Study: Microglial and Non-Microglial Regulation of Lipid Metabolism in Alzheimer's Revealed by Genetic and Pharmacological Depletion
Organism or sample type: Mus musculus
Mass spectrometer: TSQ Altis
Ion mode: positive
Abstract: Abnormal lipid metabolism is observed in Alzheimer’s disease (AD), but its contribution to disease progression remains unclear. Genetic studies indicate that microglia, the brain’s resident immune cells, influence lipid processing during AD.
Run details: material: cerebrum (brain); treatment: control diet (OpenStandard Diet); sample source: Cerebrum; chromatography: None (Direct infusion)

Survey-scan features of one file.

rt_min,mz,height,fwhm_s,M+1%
0.06,662.4,1.8e5,4,-
0.07,656.7,2.1e5,6,-
0.07,591.8,1.8e5,4,-
0.09,664.3,6.7e5,3,-
0.09,658.1,9.0e4,6,-
0.11,517.3,1.2e6,4,-
0.11,562.7,3.6e5,5,-
0.11,677.9,8.2e4,6,-
0.15,797.4,4.5e5,3,-
0.15,592.5,1.7e5,6,-
0.16,526.0,3.3e5,7,-
0.16,566.5,1.9e5,6,-
0.16,703.7,1.3e5,4,-
0.16,537.7,1.1e5,6,-
0.17,504.5,9.2e5,12,-
0.17,558.7,1.7e5,5,-
0.17,588.0,1.0e5,11,-
0.19,691.0,1.3e5,8,-
0.19,594.6,8.8e4,4,-
0.19,752.9,6.5e4,4,-
0.20,768.1,3.8e4,6,-
0.22,587.5,1.5e5,5,-
0.22,822.2,4.3e4,8,-
0.23,684.8,7.6e4,4,-
0.23,725.6,6.1e4,13,-
0.25,591.9,2.3e5,5,-
